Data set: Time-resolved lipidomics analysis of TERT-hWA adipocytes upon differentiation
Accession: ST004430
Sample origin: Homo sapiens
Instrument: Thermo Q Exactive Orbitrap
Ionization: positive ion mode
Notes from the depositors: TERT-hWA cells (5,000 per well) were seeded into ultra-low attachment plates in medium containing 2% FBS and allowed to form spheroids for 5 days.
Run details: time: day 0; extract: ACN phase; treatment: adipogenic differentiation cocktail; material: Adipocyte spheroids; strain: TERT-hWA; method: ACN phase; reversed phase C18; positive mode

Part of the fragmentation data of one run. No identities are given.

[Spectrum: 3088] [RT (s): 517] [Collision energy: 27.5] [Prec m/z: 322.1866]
m/z (Th)	I(rel)
52.970	29
56.022	38
65.989	29
66.930	30
71.065	32
97.007	100
115.129	30
128.954	45
143.071	41
162.113	51
187.097	85
230.822	35
243.255	36
316.243	33

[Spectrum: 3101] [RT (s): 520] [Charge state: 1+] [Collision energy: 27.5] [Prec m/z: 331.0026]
m/z (Th)	I(rel)
80.949	6
97.008	5
98.985	100
159.042	23
174.992	7
176.990	12

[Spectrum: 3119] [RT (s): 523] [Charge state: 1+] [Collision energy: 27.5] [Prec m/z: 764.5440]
m/z (Th)	I(rel)
195.003	100
570.548	11
592.531	5

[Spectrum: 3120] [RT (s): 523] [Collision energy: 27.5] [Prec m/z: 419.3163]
m/z (Th)	I(rel)
51.940	6
57.071	50
71.086	100
85.102	65
94.091	6
97.008	21
147.998	9
149.024	75
164.921	17
167.034	8
191.070	7
209.081	7
212.983	6
224.877	9

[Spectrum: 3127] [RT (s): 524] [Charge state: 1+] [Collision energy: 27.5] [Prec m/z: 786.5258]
m/z (Th)	I(rel)
176.992	4
198.975	100
216.985	7
522.319	5
786.526	49

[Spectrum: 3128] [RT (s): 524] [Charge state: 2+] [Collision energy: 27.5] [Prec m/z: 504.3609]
m/z (Th)	I(rel)
96.922	9
97.008	12
133.086	8
164.921	15
232.908	100
291.116	5
300.896	96
347.178	33
368.884	9
403.241	32
407.236	6
459.302	11
463.299	7
919.761	5

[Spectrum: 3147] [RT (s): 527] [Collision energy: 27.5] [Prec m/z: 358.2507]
m/z (Th)	I(rel)
91.055	100
96.922	12
97.006	34
97.009	17
149.024	37
164.921	72
215.083	54
222.879	56
232.082	9
232.908	13
273.702	9
275.141	18

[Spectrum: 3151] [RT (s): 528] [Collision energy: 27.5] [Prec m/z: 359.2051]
m/z (Th)	I(rel)
66.006	24
66.008	31
80.949	11
83.913	5
91.055	5
96.922	7
97.007	18
164.921	100
200.125	5
213.039	5
222.880	64
232.909	26
323.371	5
354.875	6

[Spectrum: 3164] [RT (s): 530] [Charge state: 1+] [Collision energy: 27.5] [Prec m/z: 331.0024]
m/z (Th)	I(rel)
80.949	6
97.007	20
98.985	100
116.995	4
159.042	21
174.993	5
176.990	15

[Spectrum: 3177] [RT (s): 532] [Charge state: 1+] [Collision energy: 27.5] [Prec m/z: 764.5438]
m/z (Th)	I(rel)
195.003	100
570.549	11
592.530	4

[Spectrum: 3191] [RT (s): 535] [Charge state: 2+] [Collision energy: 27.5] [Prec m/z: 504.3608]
m/z (Th)	I(rel)
96.922	11
97.006	10
107.882	5
164.921	17
232.908	100
300.896	93
347.177	34
368.883	10
403.240	26
407.236	7
459.301	8
463.298	8
519.364	6
715.951	5

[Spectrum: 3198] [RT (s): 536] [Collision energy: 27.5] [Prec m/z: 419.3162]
m/z (Th)	I(rel)
57.071	45
71.086	100
80.949	6
85.102	54
97.006	27
97.009	14
108.851	5
149.024	49
164.921	9
167.034	6
222.880	6
229.040	9
316.696	5
351.376	5

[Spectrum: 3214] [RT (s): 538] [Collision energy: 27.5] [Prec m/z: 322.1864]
m/z (Th)	I(rel)
54.927	35
57.071	43
96.021	32
96.055	34
97.008	90
97.120	32
128.954	50
144.952	40
151.098	36
157.050	53
162.113	60
177.175	35
187.097	100
227.784	39

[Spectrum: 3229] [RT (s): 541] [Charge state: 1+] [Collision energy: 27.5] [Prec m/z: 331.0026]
m/z (Th)	I(rel)
80.949	5
98.985	100
159.042	20
174.992	4
176.990	14

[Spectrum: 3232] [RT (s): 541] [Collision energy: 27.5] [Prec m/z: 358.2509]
m/z (Th)	I(rel)
91.055	75
96.922	9
97.008	23
149.024	37
159.021	7
164.921	100
209.081	10
215.084	40
222.879	53
232.908	21
275.140	11
293.959	9
324.962	8
327.077	12

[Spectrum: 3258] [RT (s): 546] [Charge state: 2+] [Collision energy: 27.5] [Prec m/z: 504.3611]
m/z (Th)	I(rel)
96.922	11
97.006	14
97.009	8
151.097	8
164.921	18
232.908	100
242.926	5
300.896	86
347.158	6
347.177	28
368.886	5
403.240	14
407.235	6
459.304	6

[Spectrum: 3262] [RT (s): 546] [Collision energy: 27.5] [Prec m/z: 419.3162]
m/z (Th)	I(rel)
57.071	56
60.972	6
71.086	100
80.061	5
85.102	50
97.008	20
147.999	8
149.024	55
164.921	17
209.081	15
224.876	9
259.867	6

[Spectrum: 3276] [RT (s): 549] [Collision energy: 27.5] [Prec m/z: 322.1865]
m/z (Th)	I(rel)
61.063	30
89.060	60
97.006	85
97.009	95
123.116	34
149.023	48
151.097	38
157.050	41
161.081	42
183.060	38
187.097	100
269.892	35
296.879	34

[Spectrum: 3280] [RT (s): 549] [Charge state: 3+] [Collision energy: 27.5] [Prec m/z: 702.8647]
m/z (Th)	I(rel)
158.964	13
184.074	20
226.952	100
294.939	7
362.927	20

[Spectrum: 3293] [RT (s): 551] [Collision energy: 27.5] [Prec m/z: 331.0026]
m/z (Th)	I(rel)
80.949	5
97.008	5
98.985	100
159.042	27
174.993	6
176.990	11

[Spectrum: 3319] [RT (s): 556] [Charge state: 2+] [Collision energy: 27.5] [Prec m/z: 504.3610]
m/z (Th)	I(rel)
89.060	14
96.922	12
97.007	26
133.086	5
151.097	37
164.921	15
229.179	6
232.908	100
242.927	5
300.896	95
347.176	26
368.883	15
403.240	11
463.298	7

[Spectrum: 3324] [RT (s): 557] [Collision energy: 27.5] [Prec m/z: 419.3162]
m/z (Th)	I(rel)
57.071	49
71.086	100
85.102	57
90.977	8
97.007	41
113.136	6
149.024	68
164.921	19
191.071	10
209.081	7
224.877	8
229.135	8
230.762	6
307.109	7

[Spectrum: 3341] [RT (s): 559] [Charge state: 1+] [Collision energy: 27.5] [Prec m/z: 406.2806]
m/z (Th)	I(rel)
56.971	31
78.986	28
88.871	26
97.007	96
112.110	28
128.954	33
164.921	100
170.203	28
185.081	72
360.325	99

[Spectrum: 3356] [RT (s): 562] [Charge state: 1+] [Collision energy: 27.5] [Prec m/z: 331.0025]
m/z (Th)	I(rel)
80.949	6
97.008	10
98.985	100
159.042	22
174.993	7
176.989	12
204.914	4

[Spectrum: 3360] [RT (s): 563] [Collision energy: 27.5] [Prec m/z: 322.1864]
m/z (Th)	I(rel)
89.060	36
97.008	95
99.910	32
115.076	30
128.954	48
131.114	32
157.050	34
162.113	41
187.097	100
261.290	38
277.188	39

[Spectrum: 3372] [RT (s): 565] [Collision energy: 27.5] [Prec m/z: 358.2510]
m/z (Th)	I(rel)
57.071	8
66.005	100
89.066	8
91.055	93
97.007	31
149.024	50
159.021	15
164.921	84
175.016	13
215.084	55
222.880	55
231.079	9
232.909	13
275.141	23

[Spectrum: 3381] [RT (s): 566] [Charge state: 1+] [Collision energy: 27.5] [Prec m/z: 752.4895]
m/z (Th)	I(rel)
57.071	12
184.074	10
216.924	4
226.952	6
241.123	4
297.185	23
327.160	100
383.222	41
443.280	6

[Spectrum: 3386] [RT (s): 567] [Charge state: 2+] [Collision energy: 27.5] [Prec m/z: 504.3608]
m/z (Th)	I(rel)
85.102	5
96.922	11
97.006	10
97.009	9
151.097	23
164.921	17
232.908	100
300.896	91
347.178	30
368.883	11
403.240	19
407.234	8
459.304	10
1005.493	5

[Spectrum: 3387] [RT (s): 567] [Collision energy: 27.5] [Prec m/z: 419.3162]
m/z (Th)	I(rel)
57.071	42
60.056	5
65.999	57
71.086	100
85.102	56
97.006	12
147.998	6
149.024	61
164.921	15
167.034	6
191.071	9
209.081	13
217.100	5
222.879	5

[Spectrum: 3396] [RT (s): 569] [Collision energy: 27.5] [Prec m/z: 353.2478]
m/z (Th)	I(rel)
57.071	70
80.949	94
90.977	100
97.009	7
148.936	7
158.964	41
216.923	8
241.122	14
293.173	5
297.185	52

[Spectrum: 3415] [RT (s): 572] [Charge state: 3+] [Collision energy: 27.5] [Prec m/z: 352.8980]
m/z (Th)	I(rel)
80.949	100
90.977	94
97.007	7
148.936	7
158.964	64
216.923	34
226.952	20
241.123	8
297.185	51

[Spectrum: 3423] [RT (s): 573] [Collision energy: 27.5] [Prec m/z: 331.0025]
m/z (Th)	I(rel)
66.079	16
80.949	4
98.985	100
100.989	4
159.042	23
174.992	9
176.990	14

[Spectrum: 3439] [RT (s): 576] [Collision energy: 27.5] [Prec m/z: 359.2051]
m/z (Th)	I(rel)
80.948	6
91.055	8
96.923	9
97.006	15
97.009	7
149.024	5
164.921	100
222.879	51
232.909	18

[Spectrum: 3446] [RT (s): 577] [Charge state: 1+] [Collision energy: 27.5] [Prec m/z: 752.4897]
m/z (Th)	I(rel)
57.071	9
97.005	6
97.009	10
158.964	6
184.074	21
216.923	13
218.920	7
226.952	13
228.746	4
297.185	25
327.160	100
383.222	39
443.281	7

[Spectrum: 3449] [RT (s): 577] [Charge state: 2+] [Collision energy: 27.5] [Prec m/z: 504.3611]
m/z (Th)	I(rel)
89.060	5
96.923	9
97.007	20
164.921	18
232.908	95
299.062	6
300.062	11
300.896	100
347.177	32
368.883	6
403.241	15
416.038	7
459.302	5
986.390	5

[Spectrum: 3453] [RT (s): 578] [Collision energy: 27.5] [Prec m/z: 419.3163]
m/z (Th)	I(rel)
57.071	47
71.086	100
80.948	6
85.102	65
92.952	6
97.005	12
97.009	11
149.024	61
164.921	17
191.070	7
209.082	9
210.028	6
222.879	7
350.052	7

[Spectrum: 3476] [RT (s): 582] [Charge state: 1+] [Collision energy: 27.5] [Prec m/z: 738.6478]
m/z (Th)	I(rel)
86.097	4
184.074	100

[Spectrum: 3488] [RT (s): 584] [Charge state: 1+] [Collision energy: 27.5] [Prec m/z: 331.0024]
m/z (Th)	I(rel)
80.949	6
98.985	100
159.042	24
174.992	7
176.990	9

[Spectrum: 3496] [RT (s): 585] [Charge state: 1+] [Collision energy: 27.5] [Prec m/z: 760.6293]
m/z (Th)	I(rel)
86.097	22
146.982	17
184.074	14
216.923	8
226.952	12
537.571	4
577.564	100
701.557	38

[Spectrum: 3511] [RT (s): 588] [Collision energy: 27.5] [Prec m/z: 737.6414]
m/z (Th)	I(rel)
86.097	4
184.074	100

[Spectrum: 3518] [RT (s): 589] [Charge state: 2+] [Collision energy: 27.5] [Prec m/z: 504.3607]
m/z (Th)	I(rel)
96.922	13
97.007	26
164.921	14
232.897	13
232.908	100
300.062	11
300.896	84
347.178	31
368.883	6
403.241	12
407.234	11
459.302	12
463.298	11
757.830	9

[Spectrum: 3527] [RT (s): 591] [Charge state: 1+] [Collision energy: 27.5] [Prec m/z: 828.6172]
m/z (Th)	I(rel)
86.097	19
146.982	13
216.923	12
226.952	22
352.898	7
577.564	100
701.557	66
760.630	15

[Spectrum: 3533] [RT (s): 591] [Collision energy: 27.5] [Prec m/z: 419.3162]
m/z (Th)	I(rel)
57.071	44
71.086	100
85.102	63
97.007	20
147.998	7
149.024	61
164.921	9
167.035	7
209.081	10
222.174	5
274.286	6
291.805	6
307.111	8

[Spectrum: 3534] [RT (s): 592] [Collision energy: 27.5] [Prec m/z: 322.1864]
m/z (Th)	I(rel)
57.071	29
66.911	27
89.060	45
92.042	27
97.006	100
97.009	68
128.954	49
143.070	36
157.050	57
162.113	61
187.097	85
225.859	29

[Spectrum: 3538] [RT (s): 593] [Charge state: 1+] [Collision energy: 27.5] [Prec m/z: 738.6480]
m/z (Th)	I(rel)
86.097	5
184.074	100

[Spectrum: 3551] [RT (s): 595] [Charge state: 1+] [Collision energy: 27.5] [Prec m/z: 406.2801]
m/z (Th)	I(rel)
57.936	16
64.054	20
97.005	41
97.009	100
111.047	19
127.953	18
129.019	36
164.921	22
179.164	18
185.081	57
228.947	21
300.689	18
359.677	19
360.325	23

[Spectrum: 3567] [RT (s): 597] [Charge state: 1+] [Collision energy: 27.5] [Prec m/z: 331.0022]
m/z (Th)	I(rel)
66.078	12
97.006	4
98.985	100
159.042	26
174.992	7
176.990	15

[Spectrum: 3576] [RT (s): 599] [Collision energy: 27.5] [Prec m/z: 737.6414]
m/z (Th)	I(rel)
86.097	4
184.074	100

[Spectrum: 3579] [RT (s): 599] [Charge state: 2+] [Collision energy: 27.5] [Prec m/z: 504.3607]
m/z (Th)	I(rel)
96.922	15
97.007	15
164.921	10
190.146	5
232.908	100
300.896	100
347.177	33
368.883	12
403.240	21
407.237	6
459.303	9
463.296	5
719.657	5
757.912	6

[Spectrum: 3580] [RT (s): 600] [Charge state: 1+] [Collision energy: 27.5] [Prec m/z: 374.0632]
m/z (Th)	I(rel)
66.002	14
66.004	100
74.975	8
97.005	7
97.008	31
98.985	38
102.128	9
159.042	10
174.993	23
176.990	12
257.242	8
350.917	9

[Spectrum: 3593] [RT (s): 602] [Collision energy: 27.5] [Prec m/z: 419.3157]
m/z (Th)	I(rel)
57.071	52
71.086	100
85.102	50
97.007	32
107.968	6
142.908	6
147.998	9
149.024	68
167.034	8
191.070	11
209.081	15
304.185	6
307.110	7
401.780	6

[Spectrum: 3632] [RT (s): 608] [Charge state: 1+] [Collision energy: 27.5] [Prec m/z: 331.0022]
m/z (Th)	I(rel)
98.985	100
159.042	21
174.993	5
176.990	12

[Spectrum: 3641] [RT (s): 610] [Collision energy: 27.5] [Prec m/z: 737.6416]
m/z (Th)	I(rel)
66.002	7
86.097	6
184.074	100

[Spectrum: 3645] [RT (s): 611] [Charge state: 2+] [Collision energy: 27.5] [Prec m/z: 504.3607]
m/z (Th)	I(rel)
96.922	10
97.006	7
97.009	7
164.921	17
232.908	99
300.896	100
347.178	24
368.884	8
403.242	17
407.236	8
435.197	4
845.326	5
862.026	5
1004.337	4

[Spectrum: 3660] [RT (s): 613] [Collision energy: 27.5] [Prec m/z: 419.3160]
m/z (Th)	I(rel)
57.071	45
71.086	100
85.102	51
97.006	11
97.009	16
147.998	9
149.024	59
164.921	6
167.034	5
191.070	8
209.082	12
251.989	5
272.698	5
307.110	8

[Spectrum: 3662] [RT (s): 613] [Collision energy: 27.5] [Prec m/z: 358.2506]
m/z (Th)	I(rel)
91.055	100
97.006	18
97.009	18
149.024	36
159.021	12
164.921	85
209.081	13
209.235	9
215.084	42
222.880	46
232.214	9
232.908	11
275.141	13
356.382	9

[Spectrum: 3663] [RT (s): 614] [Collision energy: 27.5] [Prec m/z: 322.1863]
m/z (Th)	I(rel)
50.916	31
57.071	29
64.049	31
65.085	31
89.060	57
97.006	77
97.009	62
111.081	35
116.877	35
157.050	44
187.097	100
268.335	46

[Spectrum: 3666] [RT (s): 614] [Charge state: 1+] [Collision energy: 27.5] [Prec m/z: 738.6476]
m/z (Th)	I(rel)
86.097	5
184.074	100

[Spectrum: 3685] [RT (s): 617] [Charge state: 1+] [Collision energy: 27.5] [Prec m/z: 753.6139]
m/z (Th)	I(rel)
86.097	5
184.074	100

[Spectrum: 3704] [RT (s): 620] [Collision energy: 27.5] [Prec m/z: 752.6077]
m/z (Th)	I(rel)
86.097	5
184.074	100
